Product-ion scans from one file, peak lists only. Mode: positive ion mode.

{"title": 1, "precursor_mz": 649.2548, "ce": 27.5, "mz": [319.0832, 320.0912, 321.0948, 334.1076, 335.1090, 336.1224, 442.1659, 452.1491, 454.1276, 456.1422, 468.1445, 470.1595, 471.1672, 482.1226, 486.1905, 496.1406, 497.1455, 512.1689, 615.2098, 619.2090, 633.2210, 649.2498], "intensity": [6, 27, 25, 14, 6, 7, 5, 9, 3, 10, 6, 18, 5, 8, 12, 8, 8, 7, 5, 5, 7, 100]}

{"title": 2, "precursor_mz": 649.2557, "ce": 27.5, "mz": [58.0660, 285.0758, 318.1136, 319.0846, 320.0900, 321.0977, 334.1065, 335.1112, 336.1228, 337.1297, 338.1381, 446.1699, 470.1599, 524.2017, 585.2019, 591.2121, 603.2115, 605.2274, 617.2326, 619.2071, 633.2247, 649.2552], "intensity": [4, 7, 5, 6, 8, 9, 12, 4, 25, 4, 4, 3, 5, 10, 11, 8, 12, 8, 6, 16, 14, 100]}

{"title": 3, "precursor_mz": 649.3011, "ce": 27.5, "mz": [184.8853, 473.1964, 502.2322, 503.2414, 547.2726, 561.2479, 589.2823, 631.5412, 649.2980], "intensity": [2, 4, 2, 9, 15, 3, 37, 2, 100]}

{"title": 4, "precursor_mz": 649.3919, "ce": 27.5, "mz": [81.0706, 433.2416, 445.1987, 459.2192, 460.2277, 461.2330, 473.1964, 487.2116, 502.2331, 503.2457, 515.2448, 531.2393, 546.2565, 547.2718, 561.2475, 589.2815, 607.2872, 631.4705, 649.3912], "intensity": [2, 2, 3, 7, 9, 7, 7, 5, 7, 15, 3, 3, 3, 27, 8, 60, 7, 2, 100]}

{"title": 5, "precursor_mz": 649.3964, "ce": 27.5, "mz": [140.9845, 167.0365, 169.0155, 171.0311, 174.9902, 177.0206, 179.0366, 183.0315, 185.0107, 189.0054, 197.0472, 199.0274, 203.0208, 211.0265, 215.0209, 229.0369, 335.1513, 336.1229, 337.1259, 353.1615], "intensity": [3, 4, 9, 3, 9, 3, 5, 4, 7, 31, 4, 5, 9, 6, 6, 6, 100, 5, 6, 6]}

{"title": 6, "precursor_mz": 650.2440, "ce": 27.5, "mz": [313.1068, 340.1177, 341.1013, 342.1335, 370.1288, 532.1808, 650.2433], "intensity": [100, 8, 6, 5, 7, 4, 47]}

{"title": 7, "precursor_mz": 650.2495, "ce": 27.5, "mz": [292.0965, 320.0912, 321.0993, 336.1227], "intensity": [9, 15, 26, 100]}

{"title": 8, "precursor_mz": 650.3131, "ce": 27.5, "mz": [292.0971, 320.0912, 321.0993, 336.1228, 650.3092], "intensity": [5, 6, 23, 100, 46]}

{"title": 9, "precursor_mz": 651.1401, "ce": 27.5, "mz": [319.0855, 320.0913, 323.1093, 334.1080, 335.1128, 337.1279, 436.0816, 551.1232, 565.1038, 578.1130, 579.1179, 591.1170, 593.0981, 607.1133, 608.1210, 623.1451, 636.1097, 651.1389], "intensity": [2, 5, 2, 7, 2, 2, 11, 2, 21, 3, 34, 12, 22, 66, 8, 40, 4, 100]}

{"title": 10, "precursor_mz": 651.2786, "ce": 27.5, "mz": [81.0702, 95.0862, 430.2163, 444.2320, 457.2404, 459.2184, 460.2268, 461.2341, 477.2241, 485.2349, 486.2019, 487.2557, 489.2318, 500.2209, 503.2427, 513.2277, 515.2434, 531.2388, 550.2630, 559.2336, 591.2590, 651.2826], "intensity": [2, 2, 2, 2, 8, 6, 7, 4, 2, 31, 10, 2, 2, 5, 5, 6, 23, 38, 2, 14, 18, 100]}

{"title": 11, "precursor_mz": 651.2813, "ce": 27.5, "mz": [431.1888, 433.2400, 445.2032, 447.2177, 459.2177, 460.2259, 461.2352, 473.2352, 487.2492, 492.2533, 505.2185, 533.2548, 565.2810, 591.2604, 593.2764, 651.2813], "intensity": [3, 2, 2, 4, 4, 12, 10, 3, 2, 3, 6, 36, 2, 17, 31, 100]}

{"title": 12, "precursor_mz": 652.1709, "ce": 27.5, "mz": [58.0661, 263.0935, 278.0823, 291.0889, 292.0967, 305.0916, 341.1646, 437.1129, 465.1083, 592.1490, 594.1291, 608.1453, 620.1432, 636.1400, 652.1713], "intensity": [8, 4, 3, 47, 4, 12, 2, 12, 7, 2, 3, 5, 3, 9, 100]}

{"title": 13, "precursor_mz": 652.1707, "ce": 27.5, "mz": [58.0661, 263.0942, 265.0867, 281.0808, 291.0893, 296.1042, 315.1607, 319.0855, 334.1060, 341.1623, 437.1142, 455.2820, 464.1034, 465.1075, 566.1096, 580.1202, 594.1141, 608.1188, 620.1479, 624.1481, 636.1407, 652.1687], "intensity": [53, 19, 2, 8, 10, 15, 5, 3, 7, 10, 38, 3, 4, 5, 4, 8, 6, 17, 3, 8, 8, 100]}

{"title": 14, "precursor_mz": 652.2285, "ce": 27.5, "mz": [290.0812, 304.0600, 318.0761, 319.0840, 334.1074, 652.2295], "intensity": [7, 6, 9, 46, 100, 44]}

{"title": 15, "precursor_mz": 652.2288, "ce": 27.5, "mz": [290.0819, 304.0605, 318.0759, 319.0838, 334.1072, 652.2286], "intensity": [5, 6, 9, 49, 100, 53]}

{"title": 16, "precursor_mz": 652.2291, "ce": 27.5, "mz": [290.0809, 304.0603, 318.0761, 319.0840, 320.0918, 334.1073, 652.2292], "intensity": [11, 8, 13, 62, 33, 100, 51]}

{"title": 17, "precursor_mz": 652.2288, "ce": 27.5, "mz": [290.0813, 318.0762, 319.0841, 320.0917, 334.1074, 652.2292], "intensity": [4, 5, 22, 100, 42, 26]}

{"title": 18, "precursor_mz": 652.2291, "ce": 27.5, "mz": [290.0806, 304.0606, 318.0757, 319.0839, 320.0916, 334.1073, 652.2288], "intensity": [9, 9, 10, 55, 6, 100, 57]}

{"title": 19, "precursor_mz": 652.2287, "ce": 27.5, "mz": [320.0916, 652.2288], "intensity": [100, 14]}

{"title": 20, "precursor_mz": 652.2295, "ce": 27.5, "mz": [290.0807, 304.0598, 318.0757, 319.0838, 320.0913, 334.1070, 652.2286], "intensity": [9, 8, 12, 52, 3, 100, 54]}

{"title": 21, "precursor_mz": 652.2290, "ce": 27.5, "mz": [290.0815, 304.0600, 318.0760, 319.0838, 334.1072, 652.2293], "intensity": [8, 9, 11, 54, 100, 59]}

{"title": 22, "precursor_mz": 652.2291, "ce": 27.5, "mz": [290.0814, 304.0606, 318.0766, 319.0840, 320.0919, 334.1074, 652.2297], "intensity": [8, 9, 11, 51, 10, 100, 50]}

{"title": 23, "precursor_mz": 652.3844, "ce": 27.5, "mz": [58.0661, 235.0764, 237.0910, 265.0861, 281.0815, 282.0885, 292.0981, 296.1042, 297.1122, 299.1279, 319.0829, 320.0913, 321.0992, 334.1065, 336.1230, 337.1299, 341.1622, 342.1701, 352.1552, 652.3841], "intensity": [100, 3, 9, 39, 14, 15, 7, 23, 33, 4, 7, 7, 16, 15, 53, 5, 4, 34, 3, 100]}

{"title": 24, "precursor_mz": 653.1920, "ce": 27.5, "mz": [58.0661, 59.0695, 265.0860, 266.0889, 282.0863, 296.1035, 297.1116, 298.1177, 320.0908, 334.1084, 335.1117, 336.1218, 343.1734, 581.1699, 595.1494, 609.1671, 621.1613, 622.1378, 623.1458, 637.1607, 638.1685, 653.1915], "intensity": [13, 1, 3, 3, 2, 2, 4, 2, 2, 5, 1, 1, 2, 4, 15, 24, 4, 4, 15, 20, 14, 100]}

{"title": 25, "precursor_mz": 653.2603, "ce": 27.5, "mz": [136.9452, 184.7829, 384.1029, 433.2020, 447.2104, 479.2048, 493.2206, 507.2398, 517.2238, 537.2457, 551.2308, 565.2403, 566.2509, 621.2271, 653.2606], "intensity": [3, 3, 4, 3, 3, 5, 24, 10, 3, 14, 26, 12, 22, 5, 100]}

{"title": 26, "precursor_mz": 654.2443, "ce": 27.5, "mz": [285.0753, 292.0967, 306.0756, 320.0919, 321.0995, 336.1229, 654.2484], "intensity": [6, 9, 4, 12, 28, 100, 4]}

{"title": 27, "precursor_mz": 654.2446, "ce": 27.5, "mz": [292.0963, 306.0753, 320.0915, 321.0996, 322.1070, 336.1230, 654.2455], "intensity": [10, 4, 14, 30, 7, 100, 22]}

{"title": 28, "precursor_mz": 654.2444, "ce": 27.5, "mz": [58.0661, 292.0968, 320.0919, 321.0993, 336.1227], "intensity": [4, 10, 11, 27, 100]}

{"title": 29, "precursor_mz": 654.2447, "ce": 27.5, "mz": [292.0963, 320.0919, 321.0992, 336.1228, 654.2411], "intensity": [8, 11, 30, 100, 13]}

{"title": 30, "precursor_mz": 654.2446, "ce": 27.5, "mz": [292.0963, 306.0753, 320.0915, 321.0996, 322.1070, 336.1230, 654.2455], "intensity": [10, 4, 14, 30, 7, 100, 22]}

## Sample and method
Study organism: Coptis chinensis
Instrument: Q Exactive
Project: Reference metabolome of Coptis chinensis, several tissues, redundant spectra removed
